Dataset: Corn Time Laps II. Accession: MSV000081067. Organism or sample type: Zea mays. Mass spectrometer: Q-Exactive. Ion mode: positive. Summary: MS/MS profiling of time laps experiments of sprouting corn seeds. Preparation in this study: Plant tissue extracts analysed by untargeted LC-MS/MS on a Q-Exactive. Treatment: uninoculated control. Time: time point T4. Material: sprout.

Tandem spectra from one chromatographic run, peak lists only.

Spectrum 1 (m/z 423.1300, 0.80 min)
intense (> 25 %) | 125.017	127.033	320.070	379.144
moderate (5–25 %) | 116.017	126.025	166.050	185.098	195.052
faint (≤ 5 %) | 138.055	179.049	274.064	302.058

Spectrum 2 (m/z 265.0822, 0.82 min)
intense (> 25 %) | 166.050	265.082
moderate (5–25 %) | 98.975	100.039	116.986	138.055	144.981	158.997	162.991	170.996	177.007	220.097	221.094
faint (≤ 5 %) | 110.060	189.007	205.003

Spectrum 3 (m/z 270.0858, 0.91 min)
intense (> 25 %) | 226.098	242.093	270.087
moderate (5–25 %) | 178.050	180.011	183.080	199.074	211.075	214.098	227.068	228.077
faint (≤ 5 %) | 113.034	150.055	238.061

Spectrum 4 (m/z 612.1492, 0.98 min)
intense (> 25 %) | 164.017	236.038
moderate (5–25 %) | 152.034	180.029	190.032	198.040	253.064
faint (≤ 5 %) | 136.022

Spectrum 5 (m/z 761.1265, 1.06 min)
intense (> 25 %) | 227.016	392.059
moderate (5–25 %) | 218.042
faint (≤ 5 %) | 103.087	166.214

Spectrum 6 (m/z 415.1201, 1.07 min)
intense (> 25 %) | 164.017
moderate (5–25 %) | 138.055	166.050	379.096	397.107
faint (≤ 5 %) | 236.038	253.064

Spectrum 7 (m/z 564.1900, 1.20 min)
intense (> 25 %) | 188.071	205.097
moderate (5–25 %) | 146.060

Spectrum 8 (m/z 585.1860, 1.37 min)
intense (> 25 %) | 127.032	320.070	541.196
moderate (5–25 %) | 125.017	166.050	302.058	338.081	379.144	482.123
faint (≤ 5 %) | 143.028	145.043	150.055	195.053	274.065	292.074	333.138	464.115	585.187

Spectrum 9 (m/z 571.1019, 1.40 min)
intense (> 25 %) | 312.049	330.061
moderate (5–25 %) | 177.033	201.018	211.040	219.028	222.055	255.028	268.059	294.040	571.104
faint (≤ 5 %) | 140.002	157.030	229.049	240.065	383.095	508.021	521.066

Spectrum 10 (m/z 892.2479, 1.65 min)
intense (> 25 %) | 164.034	182.045
moderate (5–25 %) | 166.050
faint (≤ 5 %) | 85.029	138.055	145.049	175.138	183.043	203.776	357.441	376.060	382.056	425.974	540.646	564.909

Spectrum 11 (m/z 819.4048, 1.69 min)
intense (> 25 %) | 147.044	819.403
moderate (5–25 %) | 84.081	119.049	204.102	275.175	783.376
faint (≤ 5 %) | 98.097	112.112	203.117	249.931	657.349	723.365	765.373

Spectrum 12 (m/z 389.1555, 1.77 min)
intense (> 25 %) | 164.034	182.045
moderate (5–25 %) | 138.055	139.059	166.050	167.053
faint (≤ 5 %) | 110.060	136.039

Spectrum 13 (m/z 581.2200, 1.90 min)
intense (> 25 %) | 166.050	194.045	212.055
moderate (5–25 %) | 85.028
faint (≤ 5 %) | 97.028	105.088	110.060	123.842	127.039	138.055	145.050	315.810	504.602	510.151

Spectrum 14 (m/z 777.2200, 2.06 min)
intense (> 25 %) | 166.050	194.045	196.060	212.055	224.055
moderate (5–25 %) | 137.047	153.054	181.037	242.066
faint (≤ 5 %) | 85.028	95.049	110.060	122.060	123.044	138.055

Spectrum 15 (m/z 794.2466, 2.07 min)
intense (> 25 %) | 196.060	224.055	242.066
moderate (5–25 %) | 166.050	181.037	194.045	212.055
faint (≤ 5 %) | 137.047	153.054	447.345

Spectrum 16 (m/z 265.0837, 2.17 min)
intense (> 25 %) | 119.049	120.057	150.055	178.050	202.050	220.061	248.055
moderate (5–25 %) | 91.054	146.036	174.055	192.065	230.045	265.085
faint (≤ 5 %) | 117.033	140.071	145.028	219.080	236.055	237.091	247.075

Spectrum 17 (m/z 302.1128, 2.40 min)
intense (> 25 %) | 228.077	270.087	302.113
faint (≤ 5 %) | 121.040

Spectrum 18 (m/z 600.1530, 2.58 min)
intense (> 25 %) | 160.037	232.058	248.053	318.059	412.121	478.094	600.154
moderate (5–25 %) | 186.050	290.063	482.126	568.131
faint (≤ 5 %) | 85.029	97.026	125.021	128.044	157.047	167.936	169.047	172.037	185.042	201.038	204.064	411.113	473.424	475.035	475.931	510.827	561.280

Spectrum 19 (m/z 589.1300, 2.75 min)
intense (> 25 %) | 213.037	231.048	259.042	378.080	396.091	424.085
moderate (5–25 %) | 160.037	161.021	169.047	185.042	188.032	589.128
faint (≤ 5 %) | 141.052	161.045	216.027	234.037	362.085	407.083	572.125

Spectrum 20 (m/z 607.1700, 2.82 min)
intense (> 25 %) | 271.105	325.070	337.070	355.082	367.082	421.092	439.103	511.123
moderate (5–25 %) | 85.028	151.040	313.070	343.082	353.067	379.082	391.082	393.098	407.076	409.091	433.090	451.103	457.112	469.112	487.125	493.115	541.132	553.133	571.146	589.159

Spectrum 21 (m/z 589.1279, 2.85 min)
intense (> 25 %) | 213.037	231.048	259.043	378.080	396.090	424.085	589.128
moderate (5–25 %) | 141.052	160.037	161.021	169.047	185.042	188.032	216.027	297.167
faint (≤ 5 %) | 161.045	190.024	203.053	234.037	424.144	572.121

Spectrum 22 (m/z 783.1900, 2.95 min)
intense (> 25 %) | 299.055	329.066	341.066	395.077	413.086	637.139
moderate (5–25 %) | 85.028	152.925	184.073	246.866	257.763	278.721	287.055	311.055	323.055	367.076	369.062	377.065	406.979	475.769	583.107	601.122	619.129	694.869
faint (≤ 5 %) | 119.160

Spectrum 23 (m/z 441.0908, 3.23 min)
intense (> 25 %) | 161.021	177.055
moderate (5–25 %) | 145.029	265.155	276.048	441.092
faint (≤ 5 %) | 160.037	303.059

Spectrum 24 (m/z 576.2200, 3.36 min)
intense (> 25 %) | 429.170	473.244	489.240
moderate (5–25 %) | 89.060	262.090	280.100	314.065	319.112	337.122	347.219	369.147	397.142	430.115	501.196
faint (≤ 5 %) | 101.112	151.019	236.041	368.077	384.973	576.225

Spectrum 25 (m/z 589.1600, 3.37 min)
intense (> 25 %) | 313.071	425.087	443.097
moderate (5–25 %) | 325.070	327.086	329.066	339.051	340.058	341.065	343.081	353.065	369.060	371.078	379.079	397.093	407.075
faint (≤ 5 %) | 85.028	301.070	327.051	337.070	341.101	351.085	355.081

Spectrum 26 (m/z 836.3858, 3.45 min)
intense (> 25 %) | 527.279
moderate (5–25 %) | 168.084	231.044	264.142	270.103	275.200	338.178	349.238	355.180	356.190	424.251	458.208	509.267	581.290	599.301	638.310	656.323	674.333
faint (≤ 5 %) | 81.070	93.070	114.037	145.061	147.117	216.056	271.111	332.205	350.214	407.234

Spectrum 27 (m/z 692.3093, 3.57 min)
intense (> 25 %) | 515.263	692.304
moderate (5–25 %) | 88.936	200.032	200.130	386.169	572.873

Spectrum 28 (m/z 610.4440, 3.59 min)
intense (> 25 %) | 118.086	448.387	490.398	610.442
faint (≤ 5 %) | 78.966	140.069	165.072	186.876	309.059	470.451	493.279

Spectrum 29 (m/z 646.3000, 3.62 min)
intense (> 25 %) | 364.194	467.220	499.247
moderate (5–25 %) | 76.022	81.070	162.022	179.049	231.044	233.059	289.180	308.091	321.151	346.183	357.150	396.219
faint (≤ 5 %) | 113.096	125.096	130.050	144.011	145.061	159.081	194.100	222.094	271.167	297.127	343.131	449.210	646.299

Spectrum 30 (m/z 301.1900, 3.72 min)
intense (> 25 %) | 286.047	301.190
moderate (5–25 %) | 258.052	269.165

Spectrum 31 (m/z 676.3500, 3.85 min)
intense (> 25 %) | 529.294
moderate (5–25 %) | 170.100	231.043	272.119	277.217	334.220	409.251	426.269	511.283	601.316
faint (≤ 5 %) | 83.086	93.070	147.117	165.127	173.133	233.059	273.127	308.205	309.189	351.254	352.232	583.302	640.327	658.340	660.818	676.354

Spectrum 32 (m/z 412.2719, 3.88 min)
intense (> 25 %) | 325.188	394.259	412.275
moderate (5–25 %) | 87.044	182.081	348.255	376.250
faint (≤ 5 %) | 94.942	95.086	108.108	143.895	305.206

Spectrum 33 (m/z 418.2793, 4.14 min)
intense (> 25 %) | 267.159	323.185
moderate (5–25 %) | 137.060	249.148	323.220	355.212
faint (≤ 5 %) | 221.155

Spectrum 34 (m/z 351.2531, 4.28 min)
intense (> 25 %) | 79.054	81.070	91.054	93.070	95.086	107.086	119.085	121.101	133.101	135.117	147.117	149.132	161.132	241.195	259.206	351.251
moderate (5–25 %) | 105.070	109.101	131.086	145.101	157.101	159.117	171.117	173.133	175.148	185.133	231.211	277.216

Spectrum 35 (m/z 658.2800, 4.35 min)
intense (> 25 %) | 189.024	301.040	529.236	658.274
moderate (5–25 %) | 78.959	173.030	174.014	225.024	247.960	273.045	300.057	301.978	316.105	318.068	493.414
faint (≤ 5 %) | 504.151

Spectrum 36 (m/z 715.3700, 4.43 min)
intense (> 25 %) | 154.050	166.050	178.050	194.045
moderate (5–25 %) | 150.055	195.053	273.185	275.201
faint (≤ 5 %) | 81.070	107.085	115.086	122.060	137.097	138.055	145.101	159.117	162.055	163.112	196.061	212.056	277.104	289.218	339.149	358.167	370.167	372.181	402.192	500.263

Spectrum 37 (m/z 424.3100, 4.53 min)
intense (> 25 %) | 157.122	268.191	424.306
moderate (5–25 %) | 99.080	115.075
faint (≤ 5 %) | 81.070	117.091	168.102	236.165	240.196	336.288	407.304

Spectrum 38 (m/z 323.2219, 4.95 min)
intense (> 25 %) | 79.054	81.070	83.086	91.054	93.070	95.049	95.085	97.101	105.070	107.086	109.065	109.101	119.085	123.081	125.096	131.085	133.101	135.081	145.101	147.081	203.128	273.185	291.195	305.211	323.220
moderate (5–25 %) | 121.101	217.159	219.138

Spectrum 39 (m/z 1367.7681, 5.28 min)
intense (> 25 %) | 134.982	337.274	471.248
moderate (5–25 %) | 359.256
faint (≤ 5 %) | 81.070	95.085	109.101

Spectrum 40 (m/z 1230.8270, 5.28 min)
intense (> 25 %) | 184.073
moderate (5–25 %) | 86.097	125.000	146.982	782.569
faint (≤ 5 %) | 599.501	723.496

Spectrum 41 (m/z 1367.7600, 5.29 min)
intense (> 25 %) | 134.982	471.248
moderate (5–25 %) | 337.274	359.256
faint (≤ 5 %) | 81.070

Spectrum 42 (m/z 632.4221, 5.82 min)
intense (> 25 %) | 211.097
moderate (5–25 %) | 165.091	193.086	271.118	632.415
faint (≤ 5 %) | 93.070	107.086	121.101

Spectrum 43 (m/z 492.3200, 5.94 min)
intense (> 25 %) | 251.046	307.109	363.172	419.235
moderate (5–25 %) | 475.298

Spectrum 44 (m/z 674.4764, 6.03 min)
intense (> 25 %) | 239.091
moderate (5–25 %) | 193.086	211.095	221.081	257.102	293.173	294.132	299.113	313.163	335.219	391.283
faint (≤ 5 %) | 131.044	133.938	159.016	165.144	170.887	177.927	197.039	216.096	245.901	281.039	369.228	421.253

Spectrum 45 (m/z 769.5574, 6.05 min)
intense (> 25 %) | 270.148	288.159	316.155	334.165	352.176
moderate (5–25 %) | 242.154	243.137	260.163	298.144	306.169	408.239
faint (≤ 5 %) | 90.018	107.050	131.049	215.143	244.170	246.152	261.148	272.164	289.143	303.055	390.227	394.186

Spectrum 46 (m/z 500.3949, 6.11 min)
intense (> 25 %) | 167.034
moderate (5–25 %) | 125.024	185.045	241.107
faint (≤ 5 %) | 188.156	477.783

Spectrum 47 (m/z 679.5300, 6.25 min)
intense (> 25 %) | 279.134	391.259	409.271	521.396
moderate (5–25 %) | 205.133	233.128	251.140	297.144	335.196	353.207	465.332	595.466	679.525
faint (≤ 5 %) | 76.879	118.103	143.098	197.081	223.145	261.740	279.205	307.202	325.212	335.267	363.261	437.339	483.338	541.981	577.454

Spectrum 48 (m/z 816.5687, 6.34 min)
intense (> 25 %) | 283.117	816.559
moderate (5–25 %) | 219.102	237.112	247.096	265.106
faint (≤ 5 %) | 179.909	184.073	192.184	221.119	309.154	404.150	446.197	517.036

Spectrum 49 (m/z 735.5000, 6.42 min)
intense (> 25 %) | 193.087	221.082	239.091	257.103	623.496	735.502
moderate (5–25 %) | 134.982	700.873
faint (≤ 5 %) | 81.070	405.243	417.659	488.769	534.553

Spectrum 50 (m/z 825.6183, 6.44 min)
intense (> 25 %) | 260.164	288.159	306.169	334.165	352.176
moderate (5–25 %) | 242.153	261.148	270.149	316.155	464.299
faint (≤ 5 %) | 243.139	244.169	567.720	757.475

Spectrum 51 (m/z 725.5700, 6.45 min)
intense (> 25 %) | 294.133	312.144
moderate (5–25 %) | 202.123	220.133	244.132	246.149	248.128	250.143	266.138	290.138	336.142	511.255	680.453
faint (≤ 5 %) | 75.948	214.916	218.154	222.149	225.935	230.118	272.127	276.122	380.960	393.692	568.320	624.392
